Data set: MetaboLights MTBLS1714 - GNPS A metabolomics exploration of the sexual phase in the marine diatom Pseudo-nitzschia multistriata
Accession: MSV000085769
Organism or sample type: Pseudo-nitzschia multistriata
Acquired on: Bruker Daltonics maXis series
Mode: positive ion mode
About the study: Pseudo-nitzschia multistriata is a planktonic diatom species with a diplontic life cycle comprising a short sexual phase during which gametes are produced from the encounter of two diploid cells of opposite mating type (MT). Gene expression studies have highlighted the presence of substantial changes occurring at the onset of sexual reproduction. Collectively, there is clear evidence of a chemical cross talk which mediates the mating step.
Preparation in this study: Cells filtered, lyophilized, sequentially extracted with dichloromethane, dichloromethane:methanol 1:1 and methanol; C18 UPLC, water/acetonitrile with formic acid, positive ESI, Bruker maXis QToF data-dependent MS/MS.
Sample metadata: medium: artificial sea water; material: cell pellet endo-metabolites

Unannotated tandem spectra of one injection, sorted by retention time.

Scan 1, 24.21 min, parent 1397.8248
• 539.2417 100
• 540.2454 43
• 541.2486 11
• 561.2220 7
• 893.5548 31
• 894.5577 24
• 895.5637 6
• 915.5371 10
• 916.5399 7
• 917.5442 5

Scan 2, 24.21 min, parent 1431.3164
• 539.2417 100
• 540.2441 36
• 541.2492 8
• 893.5547 32
• 894.5601 24
• 895.5620 7
• 915.5386 6
• 961.5428 8
• 962.5443 6

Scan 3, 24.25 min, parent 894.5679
• 495.1784 3
• 509.1941 3
• 510.2019 22
• 511.2047 9
• 523.2100 3
• 524.2169 12
• 525.2208 4
• 538.2329 3
• 539.2419 100
• 540.2452 38
• 541.2485 6
• 583.2313 3
• 614.2499 4
• 615.2579 30
• 616.2613 13
• 617.2648 3
• 894.5585 39

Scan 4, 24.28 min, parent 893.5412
• 495.1791 3
• 509.1938 4
• 510.2019 25
• 511.2054 9
• 512.2115 2
• 523.2097 4
• 524.2172 14
• 525.2210 5
• 538.2333 3
• 539.2415 100
• 540.2453 37
• 541.2477 6
• 583.2317 3
• 614.2499 4
• 615.2574 29
• 616.2610 14
• 617.2634 2
• 893.5546 56

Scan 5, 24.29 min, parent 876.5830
• 431.1853 4
• 432.1902 7
• 433.1937 6
• 433.2355 5
• 434.2406 10
• 435.2451 7
• 445.2010 4
• 446.2059 10
• 447.2108 13
• 448.2173 9
• 449.2239 6
• 460.2218 16
• 461.2277 26
• 462.2328 26
• 463.2375 13
• 464.2429 5
• 506.2253 6
• 507.2292 7
• 533.2546 5
• 534.2570 14
• 535.2600 17
• 536.2637 9
• 593.2719 8
• 594.2764 16
• 595.2806 21
• 596.2831 10
• 873.5778 26
• 874.5811 100

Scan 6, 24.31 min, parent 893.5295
• 495.1781 3
• 509.1946 4
• 510.2022 24
• 511.2048 9
• 523.2096 3
• 524.2172 13
• 525.2203 5
• 538.2333 3
• 539.2416 100
• 540.2450 37
• 541.2482 6
• 583.2303 3
• 614.2495 4
• 615.2574 30
• 616.2602 11

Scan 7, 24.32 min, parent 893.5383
• 495.1791 4
• 509.1953 5
• 510.2028 25
• 511.2066 8
• 523.2104 3
• 524.2170 13
• 525.2216 4
• 538.2336 3
• 539.2410 100
• 540.2445 34
• 541.2473 6
• 583.2305 4
• 614.2493 5
• 615.2568 31
• 616.2593 13
• 617.2635 2

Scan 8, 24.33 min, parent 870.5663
• 417.2073 10
• 419.2220 7
• 431.1865 31
• 432.1924 17
• 432.2302 8
• 433.2002 8
• 433.2386 39
• 434.2437 18
• 445.2021 40
• 446.2086 34
• 447.2169 31
• 448.2218 9
• 459.2179 70
• 460.2248 100
• 461.2321 75
• 462.2363 20
• 473.2333 14
• 474.2387 9
• 477.2279 7
• 505.2231 34
• 506.2265 10
• 519.2386 12
• 533.2547 83
• 534.2580 29
• 592.2681 29
• 593.2756 89
• 594.2791 31
• 870.5649 29

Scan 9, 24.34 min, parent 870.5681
• 417.2072 10
• 419.2222 7
• 431.1864 31
• 432.1920 17
• 432.2298 9
• 433.2001 8
• 433.2384 39
• 434.2436 18
• 445.2020 40
• 446.2084 32
• 447.2166 30
• 448.2215 9
• 459.2177 70
• 460.2246 100
• 461.2317 77
• 462.2360 21
• 473.2331 15
• 474.2389 8
• 477.2278 7
• 505.2231 34
• 506.2265 10
• 519.2386 11
• 533.2546 80
• 534.2579 28
• 592.2681 27
• 593.2754 81
• 594.2789 28
• 870.5653 29

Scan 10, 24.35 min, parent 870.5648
• 417.2068 10
• 419.2217 7
• 431.1861 31
• 432.1918 17
• 432.2297 9
• 433.1996 8
• 433.2379 39
• 434.2430 18
• 445.2016 41
• 446.2082 33
• 447.2164 32
• 448.2211 9
• 459.2173 72
• 460.2243 100
• 461.2314 76
• 462.2359 20
• 473.2328 15
• 474.2385 9
• 477.2272 7
• 505.2226 33
• 506.2261 11
• 519.2380 12
• 533.2543 82
• 534.2576 28
• 592.2678 29
• 593.2754 88
• 594.2787 30
• 870.5646 31

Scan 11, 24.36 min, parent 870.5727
• 417.2068 11
• 431.1861 31
• 431.2225 6
• 432.1917 17
• 432.2295 9
• 433.1997 8
• 433.2380 39
• 434.2432 17
• 445.2016 40
• 446.2082 32
• 447.2164 31
• 448.2211 9
• 459.2173 70
• 460.2245 100
• 461.2315 75
• 462.2359 20
• 473.2330 14
• 474.2385 8
• 477.2274 7
• 505.2225 32
• 506.2260 11
• 519.2381 11
• 533.2542 78
• 534.2576 27
• 592.2676 27
• 593.2751 82
• 594.2784 27
• 870.5646 33

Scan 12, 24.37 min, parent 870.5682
• 417.2069 10
• 419.2218 7
• 431.1861 31
• 432.1918 17
• 432.2296 9
• 433.1993 7
• 433.2381 39
• 434.2433 17
• 445.2017 40
• 446.2082 33
• 447.2165 30
• 448.2212 10
• 459.2174 71
• 460.2245 100
• 461.2315 75
• 462.2359 19
• 473.2328 15
• 474.2388 9
• 477.2274 7
• 505.2227 33
• 506.2261 11
• 519.2382 12
• 533.2542 78
• 534.2576 27
• 592.2675 27
• 593.2750 83
• 594.2784 28
• 870.5643 32

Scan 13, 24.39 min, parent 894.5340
• 495.1780 3
• 509.1934 3
• 510.2014 22
• 511.2036 8
• 523.2097 3
• 524.2168 12
• 525.2198 3
• 538.2319 3
• 539.2409 100
• 540.2440 38
• 541.2480 6
• 583.2302 4
• 614.2506 5
• 615.2562 28
• 616.2595 12
• 617.2636 3

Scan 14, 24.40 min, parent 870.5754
• 417.2067 11
• 431.1860 31
• 432.1918 16
• 432.2295 9
• 433.1996 8
• 433.2380 39
• 434.2433 18
• 445.2015 41
• 446.2081 33
• 447.2162 31
• 448.2211 10
• 459.2173 73
• 460.2243 100
• 461.2314 77
• 462.2356 20
• 473.2327 15
• 474.2384 9
• 477.2271 8
• 505.2227 34
• 506.2258 11
• 519.2380 12
• 520.2437 7
• 533.2540 79
• 534.2574 27
• 592.2670 27
• 593.2745 82
• 594.2780 28
• 870.5637 32

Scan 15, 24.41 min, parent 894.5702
• 495.1785 4
• 509.1939 4
• 510.2021 24
• 511.2064 10
• 512.2106 2
• 523.2089 3
• 524.2177 13
• 525.2206 5
• 538.2335 3
• 539.2411 100
• 540.2445 37
• 541.2468 6
• 583.2314 4
• 614.2497 4
• 615.2558 30
• 616.2603 12
• 617.2634 4
• 894.5583 34

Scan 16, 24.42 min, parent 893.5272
• 495.1779 2
• 509.1948 4
• 510.2019 24
• 511.2045 8
• 523.2095 3
• 524.2168 12
• 525.2205 4
• 538.2321 3
• 539.2411 100
• 540.2443 37
• 541.2477 5
• 583.2298 3
• 614.2488 4
• 615.2568 33
• 616.2598 13
• 617.2640 3

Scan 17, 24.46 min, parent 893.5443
• 495.1768 4
• 509.1931 4
• 510.2008 22
• 511.2038 8
• 523.2075 3
• 524.2166 12
• 525.2198 4
• 538.2322 3
• 539.2405 100
• 540.2437 33
• 541.2464 6
• 583.2299 3
• 614.2485 4
• 615.2563 29
• 616.2593 11
• 893.5530 55

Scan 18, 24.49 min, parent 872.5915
• 417.2061 11
• 419.2212 7
• 431.1855 33
• 432.1910 19
• 432.2288 9
• 433.1989 9
• 433.2374 39
• 434.2422 19
• 445.2010 43
• 446.2074 36
• 447.2154 33
• 448.2202 11
• 459.2167 65
• 460.2236 100
• 461.2306 79
• 462.2350 24
• 473.2323 14
• 474.2377 9
• 477.2266 7
• 505.2219 34
• 506.2255 12
• 519.2372 11
• 533.2535 81
• 534.2568 32
• 592.2672 27
• 593.2746 85
• 594.2780 33
• 870.5640 17

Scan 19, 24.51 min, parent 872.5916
• 417.2063 12
• 419.2211 8
• 431.1855 33
• 432.1910 19
• 432.2290 9
• 433.1986 9
• 433.2375 40
• 434.2426 20
• 445.2011 43
• 446.2074 37
• 447.2155 33
• 448.2202 11
• 459.2168 65
• 460.2237 100
• 461.2307 80
• 462.2349 24
• 473.2322 14
• 474.2378 9
• 477.2266 7
• 505.2221 34
• 506.2252 13
• 519.2371 10
• 533.2536 84
• 534.2570 33
• 592.2670 29
• 593.2744 94
• 594.2780 36
• 870.5632 16

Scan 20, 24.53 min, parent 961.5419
• 510.2009 34
• 511.2054 10
• 524.2155 16
• 538.2316 6
• 539.2399 82
• 540.2432 24
• 561.2233 9
• 605.2123 7
• 615.2555 23
• 616.2576 10
• 619.2246 7
• 893.5539 100
• 894.5548 52
• 895.5581 24
• 915.5347 28
• 916.5361 17
• 917.5444 7

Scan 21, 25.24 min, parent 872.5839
• 417.2072 6
• 418.2134 4
• 431.1866 15
• 432.1919 8
• 432.2300 5
• 433.2385 21
• 434.2433 10
• 445.2022 21
• 446.2083 17
• 447.2165 13
• 448.2215 5
• 459.2179 40
• 460.2246 53
• 461.2317 41
• 462.2358 12
• 473.2335 8
• 474.2390 5
• 505.2232 12
• 506.2267 5
• 519.2383 5
• 533.2548 34
• 534.2581 14
• 592.2684 24
• 593.2769 100
• 594.2794 58
• 595.2825 13
• 870.5658 8
• 872.5764 41

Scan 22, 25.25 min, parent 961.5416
• 510.2027 20
• 511.2063 7
• 524.2191 9
• 539.2409 35
• 540.2471 15
• 615.2586 20
• 616.2599 5
• 637.2376 6
• 893.5554 100
• 894.5583 58
• 895.5646 17
• 915.5371 19
• 916.5422 12

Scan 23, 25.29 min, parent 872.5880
• 417.2074 7
• 418.2133 4
• 431.1868 17
• 432.1921 9
• 432.2300 5
• 433.2387 25
• 434.2434 11
• 445.2022 24
• 446.2086 19
• 447.2165 15
• 448.2216 5
• 459.2181 46
• 460.2249 61
• 461.2319 47
• 462.2363 14
• 473.2336 9
• 474.2390 6
• 505.2235 14
• 506.2268 5
• 519.2385 6
• 533.2549 38
• 534.2582 16
• 592.2688 25
• 593.2773 100
• 594.2800 61
• 595.2828 13
• 870.5667 10
• 872.5773 43

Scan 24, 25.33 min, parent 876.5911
• 432.1901 13
• 433.1936 11
• 433.2355 10
• 434.2418 17
• 435.2448 14
• 445.2015 8
• 446.2063 16
• 447.2107 20
• 448.2172 14
• 449.2230 9
• 459.2187 10
• 460.2223 33
• 461.2280 55
• 462.2333 48
• 463.2382 24
• 506.2254 9
• 507.2296 9
• 533.2543 8
• 534.2567 21
• 535.2609 26
• 536.2630 13
• 593.2728 24
• 594.2779 68
• 595.2814 100
• 596.2853 58
• 597.2863 8
• 873.5790 23
• 874.5823 96

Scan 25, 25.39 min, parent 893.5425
• 495.1776 3
• 509.1940 5
• 510.2021 26
• 511.2052 7
• 512.2094 2
• 523.2104 3
• 524.2181 12
• 525.2213 4
• 538.2341 3
• 539.2416 74
• 540.2452 23
• 541.2481 4
• 583.2308 4
• 614.2510 3
• 615.2577 43
• 616.2602 14
• 617.2643 3
• 893.5549 100

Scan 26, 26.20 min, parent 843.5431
• 405.2061 10
• 419.2216 6
• 420.2284 11
• 445.2009 10
• 447.2166 7
• 448.2226 8
• 460.2259 11
• 473.1959 7
• 488.2195 19
• 489.2233 10
• 503.2437 53
• 504.2464 20
• 565.2437 100
• 566.2471 37
• 567.2497 5
• 843.5433 16

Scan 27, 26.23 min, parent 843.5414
• 404.2047 5
• 405.2072 9
• 419.2228 5
• 420.2290 9
• 421.2339 4
• 432.2288 3
• 433.2372 4
• 445.2019 8
• 446.2086 4
• 447.2155 9
• 448.2198 4
• 460.2226 9
• 461.2264 5
• 473.1953 8
• 474.2003 5
• 487.2115 4
• 488.2187 19
• 489.2212 6
• 491.2061 7
• 493.2587 7
• 503.2435 53
• 504.2454 19
• 505.2491 4
• 521.2527 6
• 565.2435 100
• 566.2473 40
• 567.2501 8
• 843.5397 15

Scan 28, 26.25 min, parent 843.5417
• 405.2076 11
• 419.2229 6
• 420.2308 8
• 421.2354 6
• 433.2029 4
• 433.2390 5
• 445.2031 6
• 447.2165 8
• 448.2247 4
• 459.1803 4
• 460.2249 11
• 461.2326 6
• 473.1978 9
• 474.2017 4
• 477.2280 4
• 478.2331 3
• 487.2129 5
• 488.2215 17
• 489.2220 8
• 491.2064 5
• 493.2604 4
• 503.2446 59
• 504.2481 21
• 521.2557 6
• 565.2448 100
• 566.2484 36
• 567.2507 8
• 843.5414 19

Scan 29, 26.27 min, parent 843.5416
• 391.1910 3
• 405.2067 7
• 417.2080 2
• 419.2227 5
• 420.2302 9
• 421.2377 3
• 433.2395 3
• 445.2012 8
• 446.2057 3
• 447.2174 5
• 459.1825 3
• 460.2252 8
• 461.2305 3
• 473.1974 10
• 474.2020 3
• 487.2132 3
• 488.2202 13
• 489.2237 4
• 491.2082 5
• 493.2583 3
• 503.2443 52
• 504.2477 19
• 505.2486 3
• 521.2549 5
• 565.2443 100
• 566.2474 32
• 567.2507 8
• 843.5419 16

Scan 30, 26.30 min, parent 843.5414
• 404.1998 3
• 405.2075 11
• 419.2226 4
• 420.2299 7
• 421.2369 4
• 433.2390 4
• 434.2444 4
• 445.2032 8
• 446.2066 4
• 447.2190 6
• 459.1808 4
• 460.2248 9
• 461.2308 4
• 473.1972 9
• 474.2010 3
• 478.2338 3
• 487.2118 4
• 488.2203 16
• 489.2233 6
• 491.2080 6
• 503.2442 51
• 504.2481 21
• 505.2508 4
• 521.2545 6
• 565.2451 100
• 566.2484 36
• 567.2504 7
• 843.5428 17

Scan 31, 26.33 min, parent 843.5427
• 405.2077 11
• 406.2122 4
• 419.2220 6
• 420.2297 9
• 421.2357 5
• 434.2426 3
• 445.2014 10
• 447.2183 7
• 448.2245 3
• 459.1801 5
• 460.2259 11
• 461.2304 5
• 473.1976 10
• 474.2017 4
• 477.2281 4
• 478.2343 3
• 487.2111 5
• 488.2195 17
• 489.2233 6
• 491.2081 7
• 503.2440 58
• 504.2481 20
• 505.2509 4
• 521.2526 7
• 565.2443 100
• 566.2479 38
• 567.2501 7
• 843.5400 16

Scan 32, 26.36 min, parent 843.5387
• 404.2071 3
• 405.2071 8
• 406.2100 3
• 419.2224 4
• 420.2287 8
• 421.2359 4
• 431.1842 4
• 433.2373 4
• 445.2005 7
• 446.2062 4
• 447.2155 7
• 448.2218 4
• 460.2243 7
• 473.1952 8
• 474.2011 4
• 475.2476 3
• 487.2119 3
• 488.2193 16
• 489.2233 5
• 491.2058 6
• 503.2431 50
• 504.2457 17
• 505.2500 4
• 521.2523 6
• 565.2438 100
• 566.2462 40
• 567.2499 7
• 843.5379 14

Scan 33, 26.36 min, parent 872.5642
• 417.2063 9
• 431.1862 25
• 431.2217 6
• 432.1919 12
• 432.2284 6
• 433.2379 30
• 434.2432 13
• 445.2017 30
• 446.2081 23
• 447.2160 24
• 448.2198 8
• 459.2171 48
• 460.2245 79
• 461.2309 59
• 462.2358 18
• 473.2328 14
• 474.2385 7
• 477.2263 6
• 505.2230 28
• 506.2267 9
• 519.2374 8
• 533.2540 54
• 534.2576 22
• 592.2670 16
• 593.2744 77
• 594.2780 32
• 595.2802 6
• 872.5753 100

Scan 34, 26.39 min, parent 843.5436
• 391.1921 3
• 404.2000 4
• 405.2065 9
• 419.2227 8
• 420.2294 8
• 421.2351 5
• 433.2371 6
• 445.2029 7
• 446.2066 3
• 447.2167 6
• 449.1956 3
• 459.1804 5
• 460.2247 9
• 461.2302 4
• 473.1967 9
• 474.2021 3
• 487.2134 6
• 488.2195 20
• 489.2233 6
• 491.2069 6
• 503.2432 49
• 504.2479 22
• 505.2502 3
• 521.2539 7
• 565.2443 100
• 566.2467 39
• 567.2507 8
• 843.5410 15

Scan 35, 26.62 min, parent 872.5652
• 417.2083 5
• 431.1865 20
• 431.2215 6
• 432.1927 11
• 432.2302 6
• 433.2390 23
• 434.2433 10
• 445.2022 21
• 446.2088 22
• 446.2451 5
• 447.2173 18
• 448.2224 8
• 459.2181 34
• 460.2252 61
• 461.2322 48
• 462.2357 13
• 473.2333 9
• 477.2290 6
• 505.2234 22
• 506.2271 8
• 519.2393 6
• 533.2549 50
• 534.2585 19
• 592.2684 15
• 593.2761 80
• 594.2801 26
• 595.2835 6
• 872.5776 100

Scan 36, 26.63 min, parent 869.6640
• 417.2075 7
• 431.1867 31
• 432.1927 14
• 432.2305 7
• 433.2387 37
• 434.2440 13
• 445.2018 39
• 445.2367 7
• 446.2090 28
• 447.2178 27
• 448.2201 7
• 459.2180 58
• 460.2250 98
• 461.2325 65
• 462.2355 14
• 473.2337 17
• 474.2413 8
• 477.2278 7
• 491.2414 8
• 505.2231 34
• 506.2268 9
• 519.2388 11
• 533.2544 73
• 534.2578 25
• 592.2683 23
• 593.2758 100
• 594.2791 35
• 869.6584 7

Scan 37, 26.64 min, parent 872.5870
• 417.2070 7
• 431.1857 20
• 432.1915 11
• 432.2289 5
• 433.1980 6
• 433.2383 23
• 434.2430 10
• 445.2012 25
• 446.2074 19
• 447.2172 20
• 448.2216 7
• 459.2170 46
• 460.2242 62
• 461.2318 50
• 462.2353 15
• 473.2328 8
• 474.2397 5
• 477.2298 5
• 505.2225 23
• 506.2260 10
• 519.2379 9
• 533.2542 53
• 534.2572 21
• 592.2677 17
• 593.2751 77
• 594.2784 33
• 595.2814 6
• 872.5754 100

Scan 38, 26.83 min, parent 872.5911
• 417.2086 6
• 418.2131 5
• 431.1862 16
• 432.1924 11
• 432.2301 7
• 433.2000 6
• 433.2386 25
• 434.2446 11
• 445.2019 26
• 446.2089 19
• 447.2168 21
• 448.2229 7
• 459.2183 40
• 460.2249 70
• 461.2321 53
• 462.2368 16
• 473.2341 9
• 474.2391 6
• 491.2437 5
• 505.2233 20
• 506.2266 8
• 519.2404 7
• 533.2553 58
• 534.2579 23
• 592.2675 20
• 593.2757 100
• 594.2792 38
• 595.2817 7

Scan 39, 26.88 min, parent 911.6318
• 843.6461 100
• 844.6497 51
• 845.6536 15
• 846.6585 5

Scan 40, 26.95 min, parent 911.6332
• 843.6467 100
• 844.6501 58
• 845.6541 17
• 846.6610 4

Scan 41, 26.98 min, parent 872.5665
• 417.2073 6
• 419.2214 5
• 431.1867 20
• 432.1928 10
• 432.2292 5
• 433.2386 27
• 434.2438 12
• 445.2023 22
• 446.2084 21
• 447.2169 20
• 448.2207 5
• 459.2183 41
• 460.2252 58
• 461.2320 49
• 462.2368 17
• 473.2334 8
• 474.2399 6
• 477.2274 6
• 505.2242 21
• 506.2269 8
• 519.2371 6
• 533.2550 49
• 534.2583 19
• 592.2686 17
• 593.2756 68
• 594.2791 27
• 595.2846 5
• 872.5768 100

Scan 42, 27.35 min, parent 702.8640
• 90.9767 39
• 158.9642 12
• 226.9516 100
• 227.9550 4
• 294.9387 10
• 362.9267 19
• 430.9143 9

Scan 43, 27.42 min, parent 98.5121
• 55.9344 7
• 57.9345 10
• 68.9932 4
• 72.9370 41
• 74.9375 2
• 77.0009 3
• 77.9988 40
• 78.9991 10
• 79.9971 3
• 80.9408 3
• 81.9375 23
• 82.9964 17
• 83.9971 3
• 86.0063 4
• 87.0041 100
• 88.0042 17
• 89.0020 5
• 90.9473 2
• 96.0095 18
• 97.0002 3
• 97.0097 13

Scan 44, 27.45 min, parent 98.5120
• 55.9342 12
• 57.9349 3
• 68.9935 6
• 70.9416 3
• 72.9371 45
• 77.0008 2
• 77.9988 43
• 78.9989 5
• 79.9968 2
• 81.9374 23
• 82.9964 19
• 86.0065 4
• 87.0040 100
• 88.0043 11
• 89.0018 3
• 90.9477 4
• 95.9527 3
• 96.0092 16
• 97.0095 6

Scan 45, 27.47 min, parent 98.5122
• 55.9344 5
• 57.9347 2
• 68.9935 10
• 72.9370 25
• 77.0011 3
• 77.9987 59
• 78.9989 6
• 81.9374 17
• 82.9963 32
• 83.9964 2
• 86.0065 4
• 87.0040 100
• 88.0044 11
• 89.0022 2
• 90.9481 2
• 96.0093 14
• 96.9996 5
• 97.0096 7

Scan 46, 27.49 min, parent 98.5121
• 55.9343 4
• 68.9933 10
• 72.9370 30
• 77.0012 2
• 77.9988 54
• 78.9989 6
• 81.9375 16
• 82.9964 30
• 86.0064 5
• 87.0040 100
• 88.0041 7
• 96.0094 14
• 96.9996 4
• 97.0093 5

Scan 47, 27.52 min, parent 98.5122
• 55.9342 5
• 68.9935 10
• 72.9370 27
• 77.0010 3
• 77.9987 59
• 78.9987 4
• 81.9374 15
• 82.9965 35
• 86.0067 4
• 87.0039 100
• 88.0042 7
• 96.0093 15
• 96.9996 4
• 97.0096 3

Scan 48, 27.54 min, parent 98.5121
• 55.9344 5
• 68.9934 9
• 70.9421 2
• 72.9370 28
• 77.0011 2
• 77.9987 57
• 78.9991 5
• 81.9371 15
• 82.9964 27
• 86.0064 4
• 87.0040 100
• 88.0045 6
• 96.0092 16
• 96.9997 4
• 97.0095 4

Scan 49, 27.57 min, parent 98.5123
• 55.9341 5
• 68.9933 8
• 72.9371 31
• 77.0014 3
• 77.9988 62
• 78.9987 2
• 81.9374 13
• 82.9965 29
• 86.0062 4
• 87.0040 100
• 88.0045 6
• 96.0093 18
• 96.9996 5
• 97.0096 3

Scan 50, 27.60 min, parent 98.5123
• 55.9343 9
• 68.9933 7
• 72.9370 37
• 77.0009 3
• 77.9987 49
• 78.9990 3
• 81.9375 24
• 82.9966 22
• 86.0065 5
• 87.0040 100
• 88.0043 5
• 90.9477 3
• 96.0094 17
• 96.9997 4

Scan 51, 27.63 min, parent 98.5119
• 55.9345 6
• 68.9935 7
• 72.9372 30
• 77.0010 2
• 77.9987 50
• 78.9991 3
• 81.9374 17
• 82.9965 23
• 86.0063 4
• 87.0040 100
• 88.0043 4
• 90.9477 3
• 96.0094 16
• 96.9999 4
• 97.0099 3

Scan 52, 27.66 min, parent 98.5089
• 55.9344 9
• 57.9346 2
• 68.9934 6
• 70.9416 2
• 72.9370 37
• 77.9987 50
• 78.9986 3
• 81.9374 22
• 82.9965 18
• 86.0067 4
• 87.0040 100
• 88.0044 5
• 90.9475 4
• 96.0093 17
• 96.9996 3
